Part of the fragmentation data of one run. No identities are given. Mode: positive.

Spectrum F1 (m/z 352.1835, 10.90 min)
57.071 5
72.945 3
74.097 100
80.948 5
96.079 16
132.055 43
134.052 20
217.166 8
217.192 22
303.322 6

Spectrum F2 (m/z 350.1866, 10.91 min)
74.097 100
80.948 5
89.060 4
96.079 14
108.106 3
132.055 66
313.048 3
322.258 7
340.270 9

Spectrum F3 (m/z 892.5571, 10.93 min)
74.097 71
147.185 13
183.162 100
185.159 13
217.769 10
243.155 3
273.969 4
292.228 8
303.329 6
401.293 25
403.290 12
661.897 3

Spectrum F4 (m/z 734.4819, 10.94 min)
74.097 100
147.186 13
183.162 45
184.165 4
185.159 44
186.162 2
294.225 3
303.323 2

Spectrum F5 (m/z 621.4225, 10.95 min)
74.097 100
147.186 10
183.162 52
185.159 12

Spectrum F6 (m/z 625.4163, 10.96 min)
74.097 100
75.100 4
147.186 11
183.162 26
185.159 36
217.972 9

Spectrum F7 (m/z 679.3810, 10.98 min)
57.070 3
74.097 100
75.100 4
96.079 10
109.093 3
132.055 87
134.052 15
147.185 7
183.162 20
185.158 5
205.144 10
220.085 6
241.120 12
243.118 4
350.186 8
352.181 8

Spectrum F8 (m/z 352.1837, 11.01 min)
74.097 100
80.948 4
81.071 4
96.079 14
101.939 3
132.055 41
134.052 23
219.115 16
287.288 3
303.335 4

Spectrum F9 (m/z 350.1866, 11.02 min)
50.017 3
74.097 100
80.949 7
90.099 3
96.079 13
103.087 3
132.055 54
174.958 3
272.988 3
273.896 3
303.345 6

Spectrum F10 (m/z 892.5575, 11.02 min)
74.097 88
82.083 4
147.186 16
183.162 100
185.159 13
292.228 9
303.316 7
401.295 21
403.290 12
443.810 3
534.442 4
704.993 4
843.364 3

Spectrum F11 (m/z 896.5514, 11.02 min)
70.917 4
74.097 100
147.186 13
183.162 65
185.159 43
195.773 4
218.820 21
255.307 4
294.226 5
303.310 5
347.400 4
401.293 8
403.291 16
405.287 9
567.936 4

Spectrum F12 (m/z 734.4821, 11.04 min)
74.097 100
147.186 12
183.162 46
184.165 3
185.159 48
294.224 2
303.325 3

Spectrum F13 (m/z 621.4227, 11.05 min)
74.097 100
147.186 10
183.162 51
185.159 13
217.020 3
217.046 2

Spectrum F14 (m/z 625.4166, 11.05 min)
74.097 100
75.100 3
147.185 11
183.162 26
184.164 2
185.159 37
217.904 13
303.323 3

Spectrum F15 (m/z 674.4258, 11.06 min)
52.910 3
74.097 100
147.186 10
171.889 3
183.162 65
185.159 12
303.324 4
326.905 3
362.023 4
549.495 3

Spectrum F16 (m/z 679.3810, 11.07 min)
57.071 4
74.097 100
75.101 3
91.022 3
96.079 7
132.055 67
134.052 14
142.159 5
183.161 16
185.160 6
205.144 14
241.121 15
243.119 4
303.334 8
350.185 6
352.184 8
535.856 3
599.821 4

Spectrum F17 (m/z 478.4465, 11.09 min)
57.071 10
74.097 100
217.829 18
294.005 2

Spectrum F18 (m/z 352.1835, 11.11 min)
74.097 100
80.948 10
90.113 3
96.079 19
110.921 4
132.055 45
134.052 16
218.140 21

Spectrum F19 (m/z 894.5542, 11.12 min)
74.097 100
89.927 5
147.185 12
183.162 91
185.158 27
303.331 9
364.067 6
401.291 8
403.288 9
642.549 6
739.484 5

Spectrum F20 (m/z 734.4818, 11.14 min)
74.097 100
75.101 2
147.186 12
183.162 49
184.165 3
185.159 46
217.746 10
294.226 4
303.322 2
405.283 2
599.693 2

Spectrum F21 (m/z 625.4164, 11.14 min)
61.031 2
74.097 100
147.185 9
174.044 2
183.162 27
185.159 39
217.887 8
217.913 9
303.331 4
337.804 2
401.865 3

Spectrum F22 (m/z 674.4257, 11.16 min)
74.097 100
147.186 10
183.162 62
185.159 8
190.035 4
217.934 26
303.320 6
464.274 4

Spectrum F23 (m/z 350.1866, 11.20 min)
56.936 3
74.097 100
80.948 12
96.079 17
96.085 4
132.055 54

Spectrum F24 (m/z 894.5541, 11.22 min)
62.956 5
74.097 85
94.955 5
147.186 17
183.162 100
185.159 41
292.228 6
303.342 8
345.696 6
401.292 15
403.290 26
405.285 9
499.468 6
501.138 6
529.234 6
577.692 5
626.056 6
628.326 5
693.788 5

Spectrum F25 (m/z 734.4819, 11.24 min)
74.097 100
147.185 12
181.070 3
183.162 50
185.159 42
193.970 3
217.010 14
217.037 12
269.940 3
294.226 4
296.223 3
303.315 5
303.349 6
336.745 3

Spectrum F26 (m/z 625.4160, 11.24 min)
74.097 100
75.100 3
90.040 2
126.134 2
133.014 2
147.185 9
183.162 26
185.159 38
221.216 3
242.232 2

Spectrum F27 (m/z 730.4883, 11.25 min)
74.097 100
147.186 15
183.162 92
185.159 17
292.230 6
294.225 2
401.294 3
403.291 2

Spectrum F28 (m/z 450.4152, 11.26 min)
57.071 10
74.097 100
217.886 21
303.343 4
323.830 3
379.731 3
395.967 3

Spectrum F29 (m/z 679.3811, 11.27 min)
53.059 3
57.071 3
74.097 100
132.055 48
134.052 9
167.838 3
183.162 8
185.160 3
205.143 8
218.110 6
218.136 14
222.048 3
241.121 6
303.322 4
350.185 4
352.178 4
497.452 3

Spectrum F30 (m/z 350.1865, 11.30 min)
57.071 4
74.097 100
80.948 20
87.021 5
96.079 16
123.839 4
132.055 66
218.069 15
218.097 16
303.332 5

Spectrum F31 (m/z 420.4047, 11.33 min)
57.071 13
74.097 100
80.948 10
332.376 6

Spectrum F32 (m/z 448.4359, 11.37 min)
57.071 11
74.097 100
80.948 11
129.988 4
217.869 25
223.194 4
303.326 8
334.410 4

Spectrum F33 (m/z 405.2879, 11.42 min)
74.097 100
147.185 4
183.161 3
185.159 10
303.320 3
364.860 2

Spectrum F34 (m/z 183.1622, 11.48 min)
56.943 4
57.071 10
72.938 9
74.097 100
90.948 4
97.969 3
113.964 28
131.974 13
141.959 3
159.969 7

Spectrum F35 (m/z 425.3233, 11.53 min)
54.938 4
74.097 7
277.159 5
303.332 11
357.147 11
425.323 100

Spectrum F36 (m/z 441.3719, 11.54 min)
57.071 6
74.097 100
80.948 9
82.902 4
82.945 6
90.977 4
93.988 4
129.988 10
303.320 6
395.966 4

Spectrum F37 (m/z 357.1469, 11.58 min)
69.085 6
73.047 13
74.097 6
80.948 6
91.058 18
123.166 6
267.973 6
270.032 5
287.006 9
357.147 100

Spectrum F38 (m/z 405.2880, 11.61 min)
57.071 5
74.097 100
80.948 5
82.945 6
147.185 4
185.160 9
218.118 13
218.145 14
230.105 4
303.333 6

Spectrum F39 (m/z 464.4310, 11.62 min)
57.071 10
74.097 100
88.018 5
186.907 7
219.117 27
303.321 7

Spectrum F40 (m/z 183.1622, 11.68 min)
56.943 5
57.071 8
72.938 10
74.097 100
90.948 4
97.969 3
113.964 30
131.974 18
141.959 4
148.977 3
154.991 3
159.969 9

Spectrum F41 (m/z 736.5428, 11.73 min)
57.071 13
74.097 100
218.165 13
218.190 4
303.330 5
305.059 3
439.206 6
445.302 4
495.265 10
551.333 6
569.214 2

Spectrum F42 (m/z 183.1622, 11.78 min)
56.943 6
57.071 9
69.884 2
72.938 19
74.097 100
90.948 8
97.969 6
113.964 51
116.018 3
126.968 3
131.974 27
141.959 7
154.990 3
159.969 11

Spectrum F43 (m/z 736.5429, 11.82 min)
57.071 14
74.097 100
327.078 2
383.141 4
439.203 6
495.266 10
551.328 5
607.391 3

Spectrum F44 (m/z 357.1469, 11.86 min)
50.349 5
99.947 4
217.655 11
217.681 31
303.343 9
357.147 100

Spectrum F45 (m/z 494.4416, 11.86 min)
68.964 6
74.097 100
104.131 5
210.265 7
218.066 40
303.329 10

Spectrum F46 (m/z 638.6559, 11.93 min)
57.071 5
74.097 45
131.008 4
171.934 4
224.809 6
224.829 5
258.785 4
281.295 27
282.279 100
291.878 5
299.307 24
309.326 23
310.310 90
327.337 20
536.952 5
565.564 13
587.274 4

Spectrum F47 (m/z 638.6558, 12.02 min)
57.071 5
74.097 36
219.995 8
220.019 10
238.101 5
281.295 24
282.279 98
299.305 20
309.326 32
310.310 100
327.337 25
565.571 10

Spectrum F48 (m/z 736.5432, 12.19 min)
57.071 15
74.097 100
129.987 6
265.193 6
303.332 11
357.147 7
439.199 9
495.264 14
551.333 8

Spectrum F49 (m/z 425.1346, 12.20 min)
60.019 5
71.066 5
89.060 6
97.105 6
217.075 44
296.763 5
303.321 10
357.147 100

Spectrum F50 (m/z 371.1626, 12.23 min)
74.097 18
80.032 6
145.097 6
175.150 8
218.071 38
371.162 100

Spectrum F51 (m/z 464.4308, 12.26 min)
57.071 8
74.097 100
217.231 54
303.335 11
335.260 7
357.146 13
372.752 7
421.245 7

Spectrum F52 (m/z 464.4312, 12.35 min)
57.071 7
74.097 100
89.927 6
134.018 6
135.922 5
217.224 16
217.250 36
221.980 5
303.318 9
346.330 6
357.146 14
381.097 6

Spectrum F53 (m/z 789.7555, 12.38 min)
56.050 3
69.070 3
74.097 4
109.101 6
129.987 3
137.096 4
151.953 2
154.123 100
171.149 88
216.923 4
222.144 6
243.914 2
363.899 2
418.368 4
435.394 15
441.826 2

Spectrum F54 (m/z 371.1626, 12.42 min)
74.097 17
80.948 13
118.855 5
218.929 19
218.955 13
251.115 5
303.327 8
371.162 100

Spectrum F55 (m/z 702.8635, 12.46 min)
63.965 6
87.920 5
89.060 8
90.977 68
129.988 7
158.964 66
219.061 24
226.951 100
299.747 6
381.872 6

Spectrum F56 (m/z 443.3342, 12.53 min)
80.948 5
166.158 4
218.048 11
218.075 15
255.144 4
303.324 6
345.188 4
385.176 6
443.335 100

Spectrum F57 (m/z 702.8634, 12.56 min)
51.905 5
80.948 6
90.977 76
129.987 6
146.984 6
157.902 6
158.964 67
226.928 8
226.951 100
226.976 7
303.322 10
647.972 5
666.413 5

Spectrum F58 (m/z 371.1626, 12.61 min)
58.049 5
74.097 11
206.766 5
303.311 5
371.162 100

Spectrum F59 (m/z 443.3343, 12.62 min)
50.008 3
84.015 3
133.858 3
217.879 10
217.906 16
229.876 4
264.056 3
303.329 8
357.443 3
385.179 7
443.335 100

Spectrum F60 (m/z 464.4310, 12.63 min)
57.071 14
74.097 100
90.978 6
303.965 6
357.146 18
462.043 7

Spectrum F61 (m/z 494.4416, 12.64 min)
57.071 6
74.097 100
79.015 5
86.054 6
89.918 8
156.185 6
303.329 21
358.150 29
471.115 8

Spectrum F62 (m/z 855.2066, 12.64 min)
91.058 3
95.020 4
303.318 5
690.681 3
855.207 100

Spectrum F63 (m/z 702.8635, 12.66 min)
68.952 4
90.977 69
129.988 5
158.964 56
217.831 13
217.859 17
226.951 100
303.341 4
309.151 4
362.926 7
663.885 5

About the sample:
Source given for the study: environmental samples
Acquired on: Q Exactive
Method: LC-MS/MS positive mode, Q Exactive
Setting: shipboard incubation experiment
Material: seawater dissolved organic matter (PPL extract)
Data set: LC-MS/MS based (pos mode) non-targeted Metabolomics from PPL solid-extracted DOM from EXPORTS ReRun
